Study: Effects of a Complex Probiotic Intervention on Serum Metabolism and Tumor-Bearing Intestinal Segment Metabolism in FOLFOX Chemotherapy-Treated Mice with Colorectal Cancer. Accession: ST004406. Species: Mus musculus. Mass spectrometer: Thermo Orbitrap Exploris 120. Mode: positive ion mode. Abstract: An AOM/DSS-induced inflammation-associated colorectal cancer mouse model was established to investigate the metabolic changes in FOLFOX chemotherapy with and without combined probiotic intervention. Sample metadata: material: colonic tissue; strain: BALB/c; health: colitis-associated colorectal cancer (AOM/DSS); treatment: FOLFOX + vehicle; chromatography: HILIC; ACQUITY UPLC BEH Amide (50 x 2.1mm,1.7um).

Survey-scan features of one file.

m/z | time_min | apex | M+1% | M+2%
160.987 | 2.64 | 8.2e4 | - | -
311.076 | 2.64 | 8.1e4 | - | -
148.114 | 2.65 | 1.1e6 | 9 | -
147.117 | 2.65 | 2.7e5 | - | -
363.971 | 2.65 | 2.4e5 | - | -
323.040 | 2.65 | 2.3e5 | - | -
281.085 | 2.65 | 2.1e5 | - | -
209.052 | 2.65 | 1.9e5 | - | -
232.103 | 2.65 | 1.8e5 | - | -
468.040 | 2.65 | 1.7e5 | - | -
614.484 | 2.65 | 1.2e5 | - | -
176.066 | 2.65 | 1.1e5 | - | -
433.031 | 2.65 | 1.1e5 | - | -
400.119 | 2.65 | 1.1e5 | - | -
428.098 | 2.65 | 8.9e4 | - | -
202.056 | 2.65 | 8.1e4 | - | -
345.023 | 2.66 | 1.3e5 | - | -
186.036 | 2.66 | 1.1e5 | - | -
272.017 | 2.66 | 8.5e4 | - | -
222.055 | 2.67 | 1.6e5 | - | -
332.020 | 2.67 | 1.0e5 | - | -
318.077 | 2.67 | 9.0e4 | - | -
407.922 | 2.67 | 8.6e4 | - | -
399.271 | 2.67 | 8.6e4 | - | -
260.197 | 2.68 | 2.5e5 | - | -
94.930 | 2.68 | 1.1e5 | - | -
388.972 | 2.68 | 1.0e5 | - | -
734.569 | 2.68 | 8.7e4 | - | -
300.024 | 2.68 | 7.8e4 | - | -
247.111 | 2.69 | 2.1e5 | - | -
385.997 | 2.69 | 1.7e5 | - | -
370.022 | 2.69 | 1.2e5 | - | -
401.972 | 2.69 | 9.2e4 | - | -
266.053 | 2.69 | 8.9e4 | - | -
446.007 | 2.69 | 7.9e4 | - | -
180.049 | 2.71 | 2.9e5 | - | -
239.103 | 2.71 | 1.7e5 | - | -
139.018 | 2.71 | 1.5e5 | - | -
182.074 | 2.71 | 1.4e5 | - | -
240.058 | 2.71 | 1.3e5 | - | -
123.040 | 2.71 | 1.2e5 | - | -
165.059 | 2.71 | 1.1e5 | - | -
168.025 | 2.72 | 8.9e5 | 12 | 16
158.067 | 2.72 | 7.5e5 | - | -
230.139 | 2.72 | 7.2e5 | - | -
117.048 | 2.72 | 7.2e5 | - | -
143.035 | 2.72 | 2.9e5 | - | -
196.023 | 2.72 | 2.3e5 | - | -
143.995 | 2.72 | 2.0e5 | - | -
199.101 | 2.72 | 1.9e5 | - | -
155.067 | 2.72 | 1.7e5 | - | -
241.049 | 2.72 | 1.4e5 | - | -
200.004 | 2.72 | 1.1e5 | - | -
307.044 | 2.72 | 8.0e4 | - | -
187.048 | 2.72 | 7.9e4 | - | -
184.003 | 2.73 | 1.1e6 | - | -
104.103 | 2.73 | 1.1e6 | - | -
133.032 | 2.73 | 1.0e6 | - | -
232.049 | 2.73 | 7.2e5 | 16 | 16
254.031 | 2.73 | 6.4e5 | 13 | 12
240.120 | 2.73 | 5.9e5 | - | -
159.065 | 2.73 | 4.5e5 | - | -
362.086 | 2.73 | 4.4e5 | - | -
104.053 | 2.73 | 4.1e5 | - | -
256.094 | 2.73 | 3.1e5 | 25 | -
171.113 | 2.73 | 2.9e5 | - | -
307.062 | 2.73 | 2.5e5 | 32 | 28
248.026 | 2.73 | 2.1e5 | - | -
257.005 | 2.73 | 2.1e5 | - | -
185.021 | 2.73 | 1.8e5 | - | -
278.954 | 2.73 | 1.8e5 | - | -
235.023 | 2.73 | 1.6e5 | - | -
1089.174 | 2.73 | 1.6e5 | - | -
412.071 | 2.73 | 1.5e5 | - | -
270.059 | 2.73 | 1.3e5 | - | -
229.032 | 2.73 | 1.2e5 | - | -
352.009 | 2.73 | 1.1e5 | - | -
280.979 | 2.73 | 1.0e5 | - | -
412.019 | 2.73 | 9.8e4 | - | -
144.138 | 2.73 | 9.5e4 | - | -
354.984 | 2.73 | 8.8e4 | - | -
76.076 | 2.73 | 8.6e4 | - | -
140.986 | 2.73 | 8.3e4 | - | -
158.012 | 2.74 | 1.1e6 | - | -
161.071 | 2.74 | 9.3e5 | - | -
200.997 | 2.74 | 5.4e5 | - | -
265.052 | 2.74 | 3.5e5 | - | -
281.030 | 2.74 | 2.6e5 | - | -
142.976 | 2.74 | 2.3e5 | - | -
154.134 | 2.74 | 2.1e5 | - | -
336.034 | 2.74 | 1.5e5 | - | -
286.107 | 2.74 | 1.5e5 | - | -
160.045 | 2.74 | 1.4e5 | - | -
306.028 | 2.74 | 1.1e5 | - | -
404.992 | 2.74 | 1.0e5 | - | -
329.007 | 2.74 | 1.0e5 | - | -
280.102 | 2.74 | 1.0e5 | - | -
185.059 | 2.74 | 8.6e4 | - | -
102.055 | 2.74 | 8.5e4 | - | -
267.049 | 2.74 | 8.0e4 | - | -
199.001 | 2.75 | 1.3e6 | - | -
199.999 | 2.75 | 7.4e5 | - | -
98.975 | 2.75 | 5.6e5 | - | -
175.108 | 2.75 | 5.0e5 | - | -
282.013 | 2.75 | 4.5e5 | 16 | -
247.004 | 2.75 | 4.4e5 | 14 | 17
240.003 | 2.75 | 3.6e5 | - | -
262.980 | 2.75 | 3.2e5 | - | -
297.991 | 2.75 | 3.1e5 | - | -
223.041 | 2.75 | 3.0e5 | 27 | 33
197.992 | 2.75 | 3.0e5 | - | -
322.990 | 2.75 | 2.7e5 | 22 | -
196.952 | 2.75 | 2.1e5 | - | -
338.966 | 2.75 | 1.5e5 | - | -
191.105 | 2.75 | 1.5e5 | - | -
97.991 | 2.75 | 1.4e5 | - | -
344.981 | 2.75 | 1.3e5 | - | -
107.049 | 2.75 | 1.1e5 | - | -
256.964 | 2.75 | 1.1e5 | - | -
255.980 | 2.75 | 1.0e5 | - | -
265.956 | 2.75 | 8.4e4 | - | -
144.927 | 2.75 | 8.0e4 | - | -
200.023 | 2.76 | 1.1e6 | 9 | -
184.045 | 2.76 | 1.1e6 | 8 | -
189.123 | 2.76 | 6.2e5 | - | -
89.071 | 2.76 | 4.9e5 | - | -
138.041 | 2.76 | 2.8e5 | - | -
206.027 | 2.76 | 2.8e5 | - | -
112.061 | 2.76 | 2.6e5 | - | -
222.005 | 2.76 | 2.4e5 | - | -
158.972 | 2.76 | 2.2e5 | - | -
239.019 | 2.76 | 1.7e5 | - | -
155.129 | 2.76 | 1.5e5 | - | -
159.028 | 2.76 | 1.3e5 | - | -
78.956 | 2.76 | 1.3e5 | - | -
266.036 | 2.76 | 1.3e5 | - | -
144.113 | 2.76 | 1.2e5 | - | -
159.113 | 2.76 | 1.1e5 | - | -
130.122 | 2.76 | 1.0e5 | - | -
134.032 | 2.76 | 9.4e4 | - | -
224.979 | 2.76 | 9.0e4 | - | -
123.055 | 2.76 | 8.7e4 | - | -
307.012 | 2.76 | 8.2e4 | - | -
88.087 | 2.77 | 3.0e5 | - | -
117.102 | 2.77 | 2.8e5 | - | -
182.066 | 2.77 | 2.2e5 | - | -
128.143 | 2.77 | 1.7e5 | - | -
157.974 | 2.77 | 1.7e5 | - | -
100.076 | 2.77 | 1.4e5 | - | -
158.996 | 2.77 | 1.4e5 | - | -
113.046 | 2.77 | 1.4e5 | - | -
156.113 | 2.77 | 1.4e5 | - | -
173.139 | 2.77 | 1.3e5 | - | -
149.071 | 2.77 | 1.1e5 | - | -
198.044 | 2.77 | 1.1e5 | - | -
88.050 | 2.77 | 1.1e5 | - | -
176.082 | 2.77 | 9.9e4 | - | -
136.062 | 2.79 | 1.2e6 | - | -
169.986 | 2.79 | 7.5e5 | - | -
125.107 | 2.79 | 7.2e5 | 8 | -
111.055 | 2.79 | 6.5e5 | - | -
137.046 | 2.79 | 6.1e5 | - | -
99.055 | 2.79 | 3.0e5 | - | -
128.082 | 2.79 | 1.8e5 | - | -
111.091 | 2.79 | 1.7e5 | - | -
141.138 | 2.79 | 1.4e5 | - | -
113.082 | 2.79 | 1.3e5 | - | -
71.060 | 2.79 | 1.3e5 | - | -
108.055 | 2.79 | 1.2e5 | - | -
125.071 | 2.79 | 1.2e5 | - | -
129.066 | 2.79 | 9.2e4 | - | -
141.113 | 2.79 | 9.2e4 | - | -
330.010 | 2.80 | 1.3e6 | - | -
89.107 | 2.80 | 1.2e6 | - | -
246.022 | 2.80 | 1.2e6 | 8 | -
99.092 | 2.80 | 1.1e6 | - | -
303.145 | 2.80 | 1.0e6 | 19 | -
84.081 | 2.80 | 1.0e6 | - | -
246.133 | 2.80 | 8.9e5 | - | -
288.983 | 2.80 | 7.1e5 | - | -
122.081 | 2.80 | 5.9e5 | - | -
163.978 | 2.80 | 5.8e5 | - | -
162.076 | 2.80 | 4.6e5 | - | -
101.071 | 2.80 | 4.2e5 | - | -
207.028 | 2.80 | 4.2e5 | - | -
205.118 | 2.80 | 3.3e5 | - | -
103.123 | 2.80 | 3.2e5 | - | -
163.050 | 2.80 | 3.1e5 | - | -
168.090 | 2.80 | 2.8e5 | - | -
140.118 | 2.80 | 2.7e5 | - | -
331.234 | 2.80 | 2.7e5 | - | -
191.015 | 2.80 | 2.5e5 | - | -
189.179 | 2.80 | 2.5e5 | - | -
203.150 | 2.80 | 2.1e5 | - | -
87.055 | 2.80 | 1.8e5 | - | -
389.250 | 2.80 | 1.8e5 | - | -
132.077 | 2.80 | 1.7e5 | - | -
115.086 | 2.80 | 1.7e5 | - | -
129.138 | 2.80 | 1.6e5 | - | -
171.076 | 2.80 | 1.6e5 | - | -
262.128 | 2.80 | 1.6e5 | - | -
405.159 | 2.80 | 1.5e5 | - | -
157.097 | 2.80 | 1.4e5 | - | -
274.006 | 2.80 | 1.3e5 | - | -
198.123 | 2.80 | 1.3e5 | - | -
272.099 | 2.80 | 1.2e5 | - | -
174.160 | 2.80 | 1.1e5 | - | -
298.096 | 2.80 | 1.1e5 | - | -
216.134 | 2.80 | 1.1e5 | - | -
130.050 | 2.80 | 1.0e5 | - | -
208.155 | 2.80 | 1.0e5 | - | -
110.071 | 2.80 | 1.0e5 | - | -
227.223 | 2.80 | 8.7e4 | - | -
238.191 | 2.80 | 8.2e4 | - | -
260.160 | 2.81 | 9.1e5 | - | -
574.557 | 2.81 | 8.8e5 | 41 | -
127.021 | 2.81 | 8.7e5 | - | -
1018.151 | 2.81 | 8.2e5 | - | -
108.011 | 2.81 | 7.7e5 | - | -
270.010 | 2.81 | 7.5e5 | - | -
147.113 | 2.81 | 6.9e5 | - | -
228.109 | 2.81 | 6.8e5 | - | -
699.574 | 2.81 | 6.7e5 | 54 | -
156.077 | 2.81 | 6.6e5 | - | -
664.030 | 2.81 | 6.3e5 | - | -
893.136 | 2.81 | 6.2e5 | - | -
637.065 | 2.81 | 5.9e5 | 64 | 27
768.121 | 2.81 | 5.7e5 | - | -
582.546 | 2.81 | 5.6e5 | 57 | -
190.082 | 2.81 | 5.2e5 | - | -
697.101 | 2.81 | 4.9e5 | - | -
457.532 | 2.81 | 4.6e5 | 44 | -
520.039 | 2.81 | 4.6e5 | 54 | -
762.079 | 2.81 | 4.4e5 | 55 | -
824.587 | 2.81 | 4.0e5 | 53 | -
332.517 | 2.81 | 3.8e5 | - | -
246.144 | 2.81 | 3.2e5 | - | -
1023.102 | 2.81 | 2.8e5 | 63 | -
832.575 | 2.81 | 2.7e5 | - | -
887.094 | 2.81 | 2.7e5 | - | -
393.078 | 2.81 | 2.4e5 | - | -
630.074 | 2.81 | 2.0e5 | - | -
151.625 | 2.81 | 1.9e5 | - | -
583.047 | 2.81 | 1.8e5 | - | -
88.039 | 2.81 | 1.8e5 | - | -
638.565 | 2.81 | 1.8e5 | 93 | -
209.092 | 2.81 | 1.7e5 | - | -
306.994 | 2.81 | 1.7e5 | - | -
121.051 | 2.81 | 1.7e5 | - | -
505.057 | 2.81 | 1.6e5 | - | -
184.073 | 2.81 | 1.3e5 | - | -
134.117 | 2.81 | 1.1e5 | - | -
399.036 | 2.81 | 1.1e5 | - | -
92.071 | 2.81 | 1.1e5 | - | -
147.076 | 2.81 | 1.0e5 | - | -
128.070 | 2.81 | 8.9e4 | - | -
158.092 | 2.81 | 8.7e4 | - | -
290.269 | 2.81 | 8.4e4 | - | -
202.118 | 2.82 | 9.4e5 | 9 | -
575.556 | 2.82 | 6.3e5 | - | -
116.082 | 2.82 | 6.2e5 | - | -
700.573 | 2.82 | 5.5e5 | 27 | -
396.022 | 2.82 | 5.2e5 | 24 | -
707.562 | 2.82 | 4.7e5 | 72 | -
645.053 | 2.82 | 4.3e5 | 39 | -
512.050 | 2.82 | 4.0e5 | 53 | -
152.070 | 2.82 | 3.8e5 | - | -
395.525 | 2.82 | 3.6e5 | - | -
127.019 | 2.82 | 3.6e5 | - | -
770.067 | 2.82 | 3.2e5 | - | -
888.095 | 2.82 | 2.9e5 | - | -
223.006 | 2.82 | 2.7e5 | - | -
643.106 | 2.82 | 2.7e5 | - | -
646.052 | 2.82 | 2.6e5 | - | -
513.049 | 2.82 | 2.5e5 | - | -
899.082 | 2.82 | 2.3e5 | 72 | -
242.149 | 2.82 | 1.8e5 | - | -
122.043 | 2.82 | 1.5e5 | - | -
215.223 | 2.82 | 1.4e5 | - | -
81.045 | 2.82 | 1.0e5 | - | -
114.091 | 2.82 | 9.4e4 | - | -
648.056 | 2.83 | 1.2e6 | 36 | 33
539.020 | 2.83 | 9.4e5 | 14 | 24
789.047 | 2.83 | 4.7e5 | - | -
168.043 | 2.83 | 3.8e5 | - | -
585.549 | 2.83 | 3.0e5 | 39 | -
914.061 | 2.83 | 3.0e5 | 39 | -
160.097 | 2.83 | 2.9e5 | - | -
525.033 | 2.83 | 2.8e5 | - | -
656.043 | 2.83 | 2.7e5 | - | -
291.016 | 2.83 | 2.6e5 | - | -
207.080 | 2.83 | 2.5e5 | - | -
710.564 | 2.83 | 2.5e5 | - | -
232.041 | 2.83 | 2.4e5 | - | -
468.516 | 2.83 | 2.3e5 | - | -
844.566 | 2.83 | 2.0e5 | - | -
791.044 | 2.83 | 1.8e5 | - | -
449.543 | 2.83 | 1.7e5 | - | -
648.555 | 2.83 | 1.6e5 | - | -
666.027 | 2.83 | 1.6e5 | - | -
332.005 | 2.83 | 1.1e5 | - | -
139.123 | 2.83 | 7.9e4 | - | -
314.032 | 2.84 | 1.3e6 | 19 | -
102.037 | 2.84 | 1.2e6 | - | -
273.006 | 2.84 | 7.4e5 | - | -
274.165 | 2.84 | 5.6e5 | - | -
524.036 | 2.84 | 2.5e5 | - | -
92.016 | 2.84 | 2.0e5 | - | -
811.027 | 2.84 | 2.0e5 | - | -
170.129 | 2.84 | 1.7e5 | - | -
406.009 | 2.84 | 1.7e5 | - | -
304.198 | 2.84 | 1.5e5 | - | -
531.024 | 2.84 | 1.4e5 | - | -
343.502 | 2.84 | 1.4e5 | - | -
729.540 | 2.84 | 1.4e5 | - | -
460.528 | 2.84 | 1.3e5 | - | -
273.019 | 2.84 | 1.3e5 | - | -
128.126 | 2.84 | 1.1e5 | - | -
84.064 | 2.84 | 9.7e4 | - | -
148.004 | 2.85 | 9.7e5 | - | -
398.203 | 2.85 | 3.6e5 | - | -
190.018 | 2.85 | 2.0e5 | - | -
686.008 | 2.85 | 1.9e5 | - | -
795.054 | 2.85 | 1.7e5 | - | -
493.130 | 2.86 | 6.8e5 | - | -
402.048 | 2.86 | 2.6e5 | - | -
561.001 | 2.86 | 1.2e5 | - | -
435.990 | 2.86 | 1.2e5 | - | -
145.097 | 2.86 | 9.4e4 | - | -
243.101 | 2.88 | 6.5e5 | - | -
73.084 | 2.88 | 4.2e5 | - | -
253.067 | 2.88 | 2.9e5 | - | -
420.015 | 2.88 | 2.7e5 | - | -
318.059 | 2.88 | 2.2e5 | - | -
268.154 | 2.88 | 2.0e5 | - | -
179.118 | 2.88 | 1.8e5 | - | -
390.085 | 2.88 | 1.7e5 | - | -
153.088 | 2.88 | 1.3e5 | - | -
177.066 | 2.88 | 1.3e5 | - | -
119.083 | 2.88 | 1.2e5 | - | -
371.265 | 2.88 | 1.1e5 | - | -
451.953 | 2.88 | 1.1e5 | - | -
165.102 | 2.88 | 1.0e5 | - | -
265.070 | 2.89 | 5.8e5 | 17 | 16
310.965 | 2.89 | 4.3e5 | - | -
294.988 | 2.89 | 3.1e5 | - | -
200.077 | 2.89 | 2.4e5 | - | -
219.097 | 2.89 | 2.4e5 | - | -
295.000 | 2.89 | 1.8e5 | - | -
241.103 | 2.89 | 1.6e5 | - | -
457.959 | 2.89 | 1.2e5 | - | -
441.982 | 2.89 | 1.0e5 | - | -
303.027 | 2.89 | 9.0e4 | - | -
473.934 | 2.89 | 8.6e4 | - | -
312.960 | 2.89 | 8.3e4 | - | -
165.060 | 2.89 | 8.1e4 | - | -
269.161 | 2.90 | 1.3e6 | 12 | -
169.986 | 2.90 | 1.0e6 | - | -
185.959 | 2.90 | 5.9e5 | - | -
229.994 | 2.90 | 3.7e5 | - | -
245.972 | 2.90 | 2.8e5 | - | -
157.083 | 2.90 | 2.8e5 | - | -
222.059 | 2.90 | 2.3e5 | - | -
287.052 | 2.90 | 2.0e5 | - | -
332.956 | 2.90 | 2.0e5 | - | -
201.933 | 2.90 | 1.7e5 | - | -
326.939 | 2.90 | 1.7e5 | - | -
316.982 | 2.90 | 1.4e5 | - | -
175.001 | 2.90 | 1.4e5 | - | -
198.043 | 2.90 | 1.1e5 | - | -
177.138 | 2.90 | 8.4e4 | - | -
392.966 | 2.90 | 8.1e4 | - | -
113.045 | 2.90 | 8.0e4 | - | -
125.028 | 2.90 | 8.0e4 | - | -
232.154 | 2.91 | 2.5e5 | - | -
200.175 | 2.91 | 2.2e5 | - | -
212.103 | 2.91 | 2.1e5 | - | -
148.060 | 2.91 | 1.6e5 | - | -
88.076 | 2.91 | 1.4e5 | - | -
289.973 | 2.91 | 1.1e5 | - | -
395.942 | 2.91 | 9.8e4 | - | -
348.930 | 2.91 | 8.3e4 | - | -
304.996 | 2.91 | 8.3e4 | - | -
201.026 | 2.91 | 7.9e4 | - | -
106.086 | 2.92 | 1.3e6 | - | -
119.118 | 2.92 | 8.3e5 | - | -
98.071 | 2.92 | 7.9e5 | - | -
180.978 | 2.92 | 4.5e5 | - | -
274.187 | 2.92 | 3.6e5 | - | -
145.108 | 2.92 | 3.6e5 | - | -
87.066 | 2.92 | 1.8e5 | - | -
165.001 | 2.92 | 1.6e5 | - | -
327.972 | 2.92 | 1.2e5 | - | -
311.997 | 2.92 | 1.1e5 | - | -
129.113 | 2.92 | 9.5e4 | - | -
146.980 | 2.92 | 8.8e4 | - | -
159.028 | 2.92 | 7.9e4 | - | -
141.066 | 2.93 | 6.5e5 | - | -
184.003 | 2.93 | 6.2e5 | - | -
168.025 | 2.93 | 5.3e5 | - | -
